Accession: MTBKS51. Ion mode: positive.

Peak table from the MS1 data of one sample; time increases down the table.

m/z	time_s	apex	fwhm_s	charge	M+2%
750.546	987	8.5e1	4	-	-
706.714	987	8.5e1	6	-	-
411.361	987	8.2e1	11	-	-
710.640	987	8.0e1	5	-	-
403.307	987	7.4e1	4	-	-
695.579	987	6.8e1	6	-	-
472.377	987	6.4e1	6	-	-
392.307	987	5.6e1	8	-	-
103.959	987	5.2e1	5	-	-
693.586	987	4.6e1	4	-	-
547.496	987	1.7e2	32	-	-
628.570	987	1.6e2	8	-	-
553.545	987	1.4e2	9	-	-
465.406	987	1.4e2	4	-	-
599.513	987	1.2e2	9	-	-
726.635	987	1.2e2	10	-	-
790.603	987	1.1e2	13	-	-
613.528	987	1.1e2	6	-	-
502.434	987	1.0e2	3	-	-
474.403	987	8.9e1	3	-	-
541.558	987	7.9e1	10	-	-
553.439	987	7.5e1	8	-	-
369.323	987	6.8e1	6	-	-
639.670	987	5.7e1	6	-	-
598.637	987	4.7e1	5	-	-
432.357	987	4.2e1	5	-	-
581.576	988	1.8e2	5	-	-
589.538	988	1.6e2	7	-	-
452.418	988	1.4e2	3	-	-
459.366	988	1.2e2	7	-	-
627.543	988	1.2e2	8	-	-
461.388	988	1.1e2	4	-	-
678.690	988	9.2e1	4	-	-
659.532	988	9.2e1	4	-	-
715.582	988	7.6e1	3	-	-
419.340	988	7.2e1	5	-	-
553.451	988	7.0e1	4	-	-
924.266	988	5.5e1	6	-	-
653.678	988	5.1e1	4	-	-
927.255	988	4.6e1	6	-	-
565.543	988	1.7e2	15	-	-
561.508	988	1.6e2	11	-	-
624.644	988	1.6e2	4	-	-
587.509	988	1.4e2	3	-	-
449.383	988	1.4e2	15	-	-
517.441	988	1.4e2	7	-	-
635.624	988	1.3e2	16	-	-
357.266	988	1.1e2	9	-	-
411.369	988	7.8e1	8	-	-
747.568	988	7.6e1	7	-	-
653.537	988	7.1e1	4	-	-
716.703	988	6.6e1	11	-	-
652.566	988	6.1e1	7	-	-
499.506	988	5.1e1	4	-	-
352.306	988	4.4e1	5	-	-
571.477	989	1.7e2	26	-	-
749.541	989	1.5e2	8	-	-
539.529	989	1.5e2	4	-	-
603.558	989	1.4e2	4	-	-
758.598	989	9.0e1	10	-	-
625.521	989	8.2e1	7	-	-
597.513	989	7.8e1	3	-	-
102.093	989	6.4e1	4	-	-
427.389	989	6.3e1	9	-	-
795.566	989	5.7e1	6	-	-
217.110	989	5.1e1	10	-	-
349.293	989	5.1e1	5	-	-
444.355	989	5.0e1	10	-	-
705.519	989	1.4e2	7	1	-
676.664	989	1.3e2	12	-	-
493.451	989	1.3e2	10	-	-
544.484	989	1.3e2	5	-	-
425.381	989	1.0e2	14	-	-
146.987	989	1.0e2	93	-	-
528.558	989	5.4e1	6	-	-
925.272	989	5.2e1	6	-	-
640.591	990	1.4e2	6	-	-
704.695	990	9.5e1	16	-	-
655.265	990	9.3e1	6	-	-
355.306	990	6.4e1	5	-	-
103.961	990	6.3e1	58	-	-
405.323	990	5.8e1	7	-	-
926.267	990	5.4e1	6	-	-
395.351	990	5.1e1	8	-	-
406.347	990	4.4e1	9	-	-
598.518	990	1.3e2	5	-	-
685.587	990	1.2e2	7	-	-
690.682	990	1.1e2	12	-	-
541.450	990	1.1e2	15	-	-
793.568	990	9.2e1	4	-	-
460.390	990	8.1e1	4	-	-
660.494	990	7.3e1	6	-	-
611.635	990	7.1e1	4	-	-
354.295	990	6.2e1	15	-	-
658.523	991	1.8e2	9	-	-
575.518	991	1.4e2	7	-	-
533.486	991	1.3e2	9	-	-
503.430	991	1.3e2	11	-	-
617.588	991	1.2e2	7	-	-
698.615	991	1.2e2	2	-	-
